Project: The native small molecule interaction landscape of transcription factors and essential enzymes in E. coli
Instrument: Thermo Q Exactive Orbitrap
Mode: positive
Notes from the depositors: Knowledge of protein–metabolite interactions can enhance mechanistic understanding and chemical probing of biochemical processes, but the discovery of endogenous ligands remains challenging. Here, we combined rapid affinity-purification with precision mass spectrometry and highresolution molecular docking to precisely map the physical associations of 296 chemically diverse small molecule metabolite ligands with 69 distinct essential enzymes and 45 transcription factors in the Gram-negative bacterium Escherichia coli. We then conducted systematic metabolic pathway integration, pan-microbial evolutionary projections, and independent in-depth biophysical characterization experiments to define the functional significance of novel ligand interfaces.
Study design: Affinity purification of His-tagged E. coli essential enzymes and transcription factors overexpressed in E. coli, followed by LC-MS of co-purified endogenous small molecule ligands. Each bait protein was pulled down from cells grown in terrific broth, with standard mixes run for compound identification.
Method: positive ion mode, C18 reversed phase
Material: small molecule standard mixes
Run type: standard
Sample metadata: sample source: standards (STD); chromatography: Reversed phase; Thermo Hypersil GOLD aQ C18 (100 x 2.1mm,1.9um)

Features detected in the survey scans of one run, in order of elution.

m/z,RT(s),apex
298.082,358,1.5e5
301.059,358,1.2e5
297.046,358,1.1e5
312.290,358,7.7e4
239.059,358,6.7e4
227.022,358,6.6e4
238.078,358,5.8e4
435.310,358,3.8e4
393.318,358,3.7e4
461.362,358,3.1e4
342.291,359,3.0e5
300.061,359,1.7e5
445.121,359,1.7e5
225.043,359,1.5e5
297.261,359,1.4e5
278.246,359,1.1e5
241.038,359,9.3e4
310.310,359,7.6e4
404.159,359,6.8e4
429.089,359,5.5e4
282.051,359,5.2e4
392.288,359,4.5e4
224.063,359,4.5e4
239.076,359,4.2e4
361.311,359,4.1e4
361.445,359,3.9e4
353.341,360,1.9e5
353.287,360,1.7e5
283.154,360,3.5e4
427.305,362,8.1e4
375.325,362,5.6e4
443.300,362,4.1e4
439.357,363,1.7e5
405.335,363,7.1e4
415.321,363,5.5e4
477.356,363,4.1e4
381.206,364,1.8e5
970.552,364,6.6e4
282.222,364,5.6e4
807.223,364,5.4e4
351.289,364,3.7e4
379.282,365,1.4e5
433.331,365,7.8e4
321.278,365,6.5e4
421.368,365,5.7e4
589.427,366,4.8e4
465.342,366,4.2e4
435.345,367,3.3e5
255.210,367,3.1e5
430.914,367,2.3e5
362.926,367,2.0e5
158.964,367,1.9e5
453.398,367,1.8e5
501.376,367,1.6e5
257.226,367,1.6e5
369.299,367,1.5e5
325.214,367,1.4e5
391.342,367,1.3e5
270.279,367,1.1e5
716.553,367,1.1e5
377.341,367,9.7e4
529.178,367,9.3e4
393.279,367,9.0e4
177.164,367,8.7e4
391.357,367,8.6e4
317.211,367,8.0e4
285.221,367,6.5e4
319.226,367,6.4e4
311.167,367,5.5e4
397.222,367,5.4e4
421.312,367,5.3e4
255.159,367,4.6e4
419.352,367,4.3e4
163.148,367,4.2e4
257.247,368,3.3e5
374.307,368,3.2e5
348.311,368,3.1e5
385.203,368,3.0e5
299.200,368,2.9e5
628.499,368,2.9e5
684.613,368,2.8e5
421.180,368,2.8e5
357.281,368,2.8e5
271.205,368,2.8e5
415.236,368,2.1e5
413.324,368,2.0e5
285.185,368,1.7e5
672.526,368,1.7e5
283.205,368,1.5e5
161.096,368,1.1e5
429.214,368,1.1e5
367.227,368,1.1e5
378.266,368,1.1e5
373.311,368,1.0e5
335.237,368,9.9e4
205.122,368,9.0e4
221.226,368,8.5e4
159.699,368,8.3e4
423.383,368,8.2e4
423.177,368,8.2e4
443.227,368,8.0e4
397.273,368,7.8e4
201.164,368,7.8e4
337.292,368,7.5e4
683.616,368,6.3e4
493.388,368,6.2e4
332.331,368,6.2e4
381.372,368,6.2e4
423.270,368,6.2e4
479.410,368,6.0e4
273.221,368,5.6e4
295.263,368,5.6e4
159.117,368,5.2e4
347.315,368,4.9e4
175.148,368,4.8e4
177.091,368,4.5e4
425.215,368,4.4e4
243.138,368,4.4e4
197.117,368,4.3e4
327.308,368,4.2e4
467.143,368,3.9e4
457.350,369,2.9e5
395.295,369,2.2e5
408.368,369,1.9e5
441.394,369,1.3e5
704.870,369,6.8e4
531.134,369,6.4e4
453.191,369,5.6e4
467.281,369,5.5e4
391.321,369,5.0e4
377.305,369,4.7e4
185.154,369,4.4e4
465.394,369,4.2e4
798.952,369,3.6e4
304.261,370,1.7e5
247.242,370,1.0e5
435.368,370,9.8e4
545.402,370,7.2e4
303.289,370,7.2e4
364.342,370,5.9e4
435.383,370,5.8e4
417.372,370,5.1e4
425.305,370,4.8e4
493.425,371,6.8e4
479.372,371,4.4e4
372.101,371,4.4e4
361.310,371,4.2e4
403.282,372,2.3e5
261.258,372,5.9e4
467.409,372,4.9e4
519.403,372,4.9e4
441.321,373,1.4e5
590.390,373,7.8e4
595.346,373,5.6e4
423.346,373,4.9e4
363.178,373,3.7e4
431.388,374,4.7e4
429.261,374,4.4e4
346.331,375,1.0e5
407.279,375,3.5e4
449.360,377,2.1e5
356.306,377,1.7e5
405.373,377,7.3e4
449.398,377,7.2e4
417.336,377,5.1e4
167.143,377,3.9e4
205.195,377,3.8e4
604.405,377,1.5e5
609.361,377,1.2e5
282.221,377,4.5e4
393.298,379,1.9e5
455.410,379,6.9e4
477.393,379,4.1e4
507.403,380,7.7e4
339.288,380,4.7e4
425.306,380,3.4e4
357.318,381,2.4e5
368.334,381,2.1e5
512.504,381,8.0e4
481.425,381,6.8e4
160.990,381,5.6e4
507.441,381,5.0e4
235.133,381,4.6e4
467.143,381,4.4e4
391.474,381,3.7e4
330.336,382,2.4e5
322.952,382,5.0e4
455.337,383,6.9e4
476.322,383,5.5e4
192.972,383,4.4e4
367.282,384,8.9e4
469.352,384,8.4e4
568.191,384,8.1e4
445.243,384,7.5e4
253.252,384,5.2e4
281.295,384,5.2e4
478.178,385,3.4e5
406.329,385,2.4e5
384.347,385,1.3e5
483.133,385,1.2e5
618.421,385,8.6e4
321.315,385,7.6e4
623.377,385,6.5e4
391.973,385,5.8e4
298.082,385,5.0e4
549.451,385,4.4e4
307.189,385,3.7e4
411.307,386,4.1e4
328.321,387,6.6e4
343.268,387,5.3e4
632.437,388,1.2e5
463.376,388,1.0e5
637.392,388,1.0e5
533.418,388,5.4e4
239.076,388,4.7e4
213.112,388,4.2e4
567.407,389,3.1e5
375.219,389,2.6e5
409.311,389,1.6e5
309.151,389,1.6e5
327.182,389,1.3e5
309.172,389,1.3e5
379.154,389,1.2e5
389.180,389,1.0e5
374.211,389,8.7e4
315.163,389,8.3e4
286.310,389,7.7e4
363.269,389,6.3e4
310.169,389,5.8e4
352.938,389,4.9e4
363.178,389,4.7e4
705.870,389,4.1e4
302.144,389,3.9e4
313.205,390,1.8e5
567.553,390,1.3e5
440.322,390,1.1e5
453.338,390,1.1e5
403.305,390,1.0e5
347.188,390,1.0e5
341.198,390,8.6e4
439.321,390,7.3e4
293.246,390,6.8e4
364.311,390,5.9e4
341.323,390,5.7e4
361.204,390,5.5e4
351.289,390,4.4e4
331.115,390,4.2e4
306.277,391,1.9e5
307.281,391,7.9e4
426.307,391,7.4e4
329.343,391,7.0e4
702.214,391,6.2e4
361.445,391,4.9e4
431.262,391,4.6e4
221.190,391,4.0e4
517.308,392,3.6e5
407.313,392,1.7e5
158.964,392,8.5e4
433.316,392,5.9e4
443.298,392,5.5e4
395.314,392,4.5e4
395.388,393,2.0e5
447.381,393,9.0e4
646.452,393,8.6e4
424.330,393,6.1e4
417.371,393,5.5e4
509.504,393,5.5e4
363.290,393,4.0e4
562.164,394,1.4e5
419.388,394,1.2e5
355.192,394,8.7e4
423.419,394,8.2e4
651.408,394,8.0e4
509.328,394,6.5e4
451.414,394,5.5e4
337.182,395,1.7e5
483.440,395,1.6e5
475.376,395,5.0e4
327.298,396,2.9e5
459.292,396,6.0e4
380.303,397,1.6e5
457.243,397,1.5e5
421.309,397,1.2e5
406.297,397,1.2e5
669.474,397,1.2e5
452.329,397,9.2e4
561.450,397,7.5e4
463.414,397,6.7e4
441.339,397,6.1e4
451.378,397,5.8e4
293.283,397,5.3e4
433.367,397,4.3e4
402.338,398,3.5e5
413.235,398,3.4e5
415.320,398,3.2e5
449.211,398,3.1e5
363.308,398,2.5e5
249.257,398,2.3e5
385.312,398,2.1e5
443.267,398,1.8e5
401.342,398,1.8e5
425.304,398,1.3e5
771.542,398,1.2e5
660.468,398,1.1e5
665.423,398,9.9e4
717.599,398,9.7e4
423.296,398,9.6e4
472.248,398,9.5e4
486.263,398,9.1e4
463.235,398,8.7e4
711.647,398,8.6e4
451.302,398,8.5e4
443.354,398,8.3e4
521.456,398,7.0e4
669.619,398,6.4e4
481.222,398,6.1e4
309.278,398,5.5e4
337.309,398,5.3e4
437.311,399,2.7e5
298.310,399,1.2e5
416.353,399,7.6e4
393.317,399,5.9e4
505.423,399,5.4e4
778.947,399,5.3e4
425.344,399,4.8e4
519.402,399,4.8e4
413.344,400,3.7e5
549.449,400,1.1e5
509.456,400,8.1e4
535.434,400,7.6e4
266.982,400,7.5e4
591.497,400,4.9e4
491.445,401,8.9e4
418.174,401,8.7e4
477.429,401,6.3e4
356.351,401,6.2e4
428.393,401,5.8e4
269.211,401,4.1e4
181.049,402,2.3e5
423.327,402,2.0e5
456.346,402,1.7e5
422.326,402,1.5e5
464.373,402,1.4e5
433.403,402,1.1e5
387.328,402,1.1e5
438.313,402,8.4e4
535.472,402,8.3e4
358.451,402,8.2e4
497.457,402,8.1e4
362.926,402,7.5e4
457.370,402,6.7e4
178.107,402,5.1e4
703.874,402,5.0e4
163.039,403,3.7e5
491.407,403,2.5e5
150.026,403,1.9e5
674.483,403,1.9e5
679.439,403,1.6e5
532.212,403,1.4e5
261.148,403,1.4e5
518.233,403,1.3e5
445.277,403,1.0e5
465.430,403,8.9e4
397.291,403,7.2e4
302.144,403,5.6e4
267.232,403,5.0e4
421.329,404,1.7e5
399.327,404,1.6e5
455.355,404,1.2e5
642.209,404,6.2e4
461.398,404,4.8e4
421.367,404,4.8e4
269.138,404,4.1e4
259.190,405,1.5e5
393.298,406,3.4e5
552.196,406,3.3e5
451.327,406,3.1e5
445.120,406,1.5e5
373.098,406,6.3e4
798.951,406,5.8e4
465.393,406,5.0e4
549.237,407,2.1e5
360.944,407,9.7e4
523.471,407,8.0e4
427.118,407,5.4e4
191.107,407,5.1e4
339.308,407,4.3e4
467.353,408,9.4e4
339.325,408,5.8e4
242.284,408,5.7e4
323.293,408,4.7e4
483.368,409,1.2e5
511.295,409,1.0e5
415.233,409,9.2e4
382.319,409,8.9e4
397.222,409,7.8e4
227.128,409,7.2e4
425.324,409,6.6e4
403.240,410,1.5e5
481.284,410,1.5e5
